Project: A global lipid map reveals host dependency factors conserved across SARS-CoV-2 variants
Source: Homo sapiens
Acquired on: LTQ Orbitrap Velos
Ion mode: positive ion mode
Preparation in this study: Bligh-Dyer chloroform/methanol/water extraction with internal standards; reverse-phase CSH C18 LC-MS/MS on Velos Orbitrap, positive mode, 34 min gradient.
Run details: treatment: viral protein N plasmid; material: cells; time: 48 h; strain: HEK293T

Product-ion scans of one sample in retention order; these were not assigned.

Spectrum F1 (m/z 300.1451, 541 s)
98.9000: 1
102.1124: 1
109.0168: 1
110.0101: 1
121.1624: 1
204.9214: 1
220.1692: 1
268.2638: 13
269.2678: 4
278.8810: 1
282.2792: 3
283.2622: 1
300.1449: 100

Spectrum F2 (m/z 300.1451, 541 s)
104.1134: 3
242.1443: 3
268.2899: 100
269.2646: 14
282.3161: 52
283.2731: 25

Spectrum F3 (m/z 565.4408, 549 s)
135.0806: 13
165.0373: 2
167.0533: 3
240.2325: 25
254.2488: 3
264.1826: 5
271.2748: 100
277.1633: 21
277.1929: 4
295.1730: 69
403.3325: 20
404.3401: 5

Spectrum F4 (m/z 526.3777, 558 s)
184.0426: 39
185.0445: 13
186.0655: 5
506.4510: 4
507.4227: 100
508.4102: 86
509.3572: 4

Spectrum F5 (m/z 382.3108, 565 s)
115.0877: 2
117.1294: 3
237.2692: 2
255.0629: 2
259.2799: 3
282.3411: 17
283.3447: 3
296.8324: 3
300.3060: 100
307.3726: 2
309.1582: 4
314.3685: 3
322.3327: 6
337.3000: 3
341.1853: 2
363.3968: 16
364.4052: 19
365.3854: 3

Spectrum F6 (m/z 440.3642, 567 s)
99.0869: 6
101.1195: 6
175.1031: 6
221.1606: 10
230.1885: 8
309.2934: 6
320.3024: 10
361.4042: 7
367.3199: 10
369.3893: 7
372.2707: 7
381.3867: 6
382.3010: 19
397.8398: 7
421.4621: 11
422.4279: 100
423.4308: 39
436.2092: 6

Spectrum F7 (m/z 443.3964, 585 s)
197.2035: 5
276.2511: 77
277.1484: 6
301.3007: 10
311.2057: 7
317.1861: 8
361.0797: 6
375.1069: 7
383.2943: 4
384.2202: 8
385.3707: 100
395.4588: 7
398.3999: 5
402.3275: 6
409.2672: 8
424.5216: 4
425.3260: 8
426.4041: 12

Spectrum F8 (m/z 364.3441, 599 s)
253.3116: 7
254.3193: 21
272.3178: 100
289.3625: 7
290.3059: 67
344.3709: 2
345.3820: 15
346.3591: 54

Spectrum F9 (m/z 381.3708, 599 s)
90.9635: 96
115.0453: 87
164.0735: 86
206.9002: 83
231.1562: 96
234.7531: 95
257.2665: 79
268.1047: 78
294.9044: 81
295.2662: 81
295.9998: 100
296.0303: 84
300.3354: 87
324.0735: 85

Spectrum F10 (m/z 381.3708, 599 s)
149.0949: 2
151.1801: 2
193.1689: 3
238.2522: 3
289.1953: 2
315.2846: 3
320.2699: 2
321.3125: 5
331.1801: 4
335.2500: 3
336.3966: 3
337.2917: 3
343.6786: 3
346.3719: 27
363.2169: 43
364.3473: 100

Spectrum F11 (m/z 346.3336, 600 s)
95.1177: 4
96.1251: 4
98.0875: 3
113.1306: 3
121.1058: 9
122.0826: 4
135.0591: 11
136.0955: 4
149.0640: 5
158.1467: 4
172.2058: 5
252.2545: 3
253.2879: 12
254.2656: 36
271.3026: 28
272.2844: 100
290.2866: 14
328.3454: 7

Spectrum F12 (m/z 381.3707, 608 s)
96.9485: 89
100.8957: 73
121.1402: 98
169.7881: 83
202.0040: 84
231.7812: 88
248.0871: 74
276.2389: 85
278.0811: 100
281.1327: 93
315.1798: 79
342.0377: 91

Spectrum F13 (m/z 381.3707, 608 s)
107.1130: 7
155.0703: 9
221.0624: 12
236.2459: 12
241.1290: 15
251.1101: 9
269.3138: 7
296.8963: 9
307.3144: 23
308.3672: 7
313.1587: 7
315.3205: 13
321.3690: 16
345.2770: 14
346.3434: 9
349.1582: 10
362.8384: 28
364.4278: 100

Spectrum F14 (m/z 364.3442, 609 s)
149.1269: 2
248.1619: 3
253.3073: 8
254.3039: 25
271.2993: 27
272.3054: 100
290.3022: 68
345.3950: 17
346.3564: 61
347.3414: 3

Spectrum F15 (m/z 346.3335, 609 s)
100.1198: 10
107.1446: 10
111.0913: 20
111.9521: 9
121.1086: 17
122.1392: 11
122.9903: 10
135.1324: 12
136.1523: 22
141.1736: 9
145.0472: 11
158.1775: 18
163.1570: 9
181.2034: 11
197.2491: 13
254.2935: 100
327.3618: 29
328.3609: 23

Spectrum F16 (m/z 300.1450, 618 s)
90.1235: 1
100.0339: 1
139.1712: 1
184.7894: 1
231.0610: 1
250.0644: 1
268.2641: 11
269.2673: 3
282.2802: 2
300.1450: 100

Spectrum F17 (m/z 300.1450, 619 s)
100.9929: 4
117.0677: 5
171.1100: 3
227.2769: 3
253.3146: 2
264.2325: 3
266.1899: 3
268.2923: 100
271.2671: 4
273.1694: 4
281.1980: 5
282.2431: 56
283.3347: 28

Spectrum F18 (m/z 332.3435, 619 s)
90.9435: 6
122.0356: 3
139.1362: 4
192.1458: 3
223.2727: 4
240.2544: 13
253.0961: 3
271.2105: 6
274.2058: 5
286.9556: 4
313.3704: 100

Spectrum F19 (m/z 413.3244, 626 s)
213.0973: 17
269.0331: 23
273.1046: 27
289.1932: 17
301.1389: 18
313.2612: 19
314.3100: 29
331.1608: 26
338.3915: 30
340.2869: 17
347.3886: 20
352.7477: 32
353.4358: 21
355.2350: 21
371.2926: 24
395.3609: 100
396.2151: 20
404.7610: 17

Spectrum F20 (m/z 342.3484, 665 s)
143.1170: 81
185.8167: 81
222.1427: 100
225.0788: 90
234.8900: 83
248.2641: 78
253.8237: 75
256.7960: 75
335.1508: 88

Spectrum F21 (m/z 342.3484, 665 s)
88.1227: 17
107.1204: 6
120.9506: 6
123.9868: 12
129.0569: 13
154.1613: 13
207.0917: 8
219.1329: 15
259.8503: 7
270.2698: 6
278.2013: 6
297.3043: 15
306.3284: 5
307.0824: 11
310.2102: 12
324.3601: 100
326.4021: 40
333.9762: 6

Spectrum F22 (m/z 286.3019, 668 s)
171.1465: 5
186.1300: 27
220.9640: 8
227.0935: 3
241.2963: 100
244.2873: 11
251.3096: 7
254.2184: 18
268.2848: 42

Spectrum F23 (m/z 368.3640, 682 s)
183.1567: 7
187.1336: 8
241.2878: 25
252.1716: 6
264.3265: 8
269.2918: 100
283.1841: 10
286.9681: 6
296.9906: 8
306.3517: 9
307.1855: 6
308.2340: 8
309.2797: 32
312.3407: 14
327.2948: 25
337.7899: 9
350.4255: 34
352.3616: 11

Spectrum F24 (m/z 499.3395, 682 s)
136.8980: 11
279.2751: 12
295.2520: 21
329.2084: 16
350.9635: 16
379.3976: 10
389.2611: 11
394.3191: 16
397.2978: 12
409.4231: 15
414.0816: 12
417.0330: 26
439.0041: 18
451.3174: 11
456.7663: 14
480.5471: 53
481.5810: 56
482.4628: 100

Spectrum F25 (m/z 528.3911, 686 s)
295.2445: 80
296.3400: 9
335.2870: 7
355.4002: 7
378.3567: 20
441.2643: 15
442.2609: 7
446.3858: 9
470.4126: 8
471.4355: 8
509.5497: 8
510.4642: 28
511.4677: 36
516.0966: 9
516.8421: 11
518.1850: 9
519.3879: 100
520.1373: 17

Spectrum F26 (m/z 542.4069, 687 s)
256.2307: 15
260.0244: 11
286.0660: 14
295.2649: 73
327.0946: 13
339.7691: 15
399.0669: 15
428.4840: 32
437.2531: 13
449.4772: 20
456.8313: 14
460.1310: 32
476.2625: 15
482.3139: 27
500.3536: 12
523.7623: 34
524.5560: 100
525.4611: 41

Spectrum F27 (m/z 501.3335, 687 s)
282.8659: 53
307.9446: 63
324.0500: 100
340.9089: 54
432.4496: 65
479.8506: 61

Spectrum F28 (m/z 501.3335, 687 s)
179.0786: 21
253.2339: 23
296.1203: 54
327.2954: 23
334.3573: 27
355.0751: 40
359.2582: 33
367.3092: 26
384.7383: 33
431.4004: 23
441.5370: 26
443.1883: 100
457.4811: 38
465.4967: 25
482.4637: 61
483.5728: 81
484.3745: 29
492.2487: 26

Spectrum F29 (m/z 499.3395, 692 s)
309.2588: 21
339.4146: 20
345.3546: 21
355.3399: 26
359.2831: 25
363.1259: 19
382.7317: 33
383.4256: 26
411.2993: 42
414.1259: 20
416.8101: 30
439.2373: 45
441.3410: 32
461.3927: 21
471.8478: 30
480.3651: 32
481.4300: 89
482.4348: 100

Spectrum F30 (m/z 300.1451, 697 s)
177.7878: 1
208.9480: 1
209.1957: 1
268.2643: 8
269.2682: 2
282.2798: 1
300.1453: 100
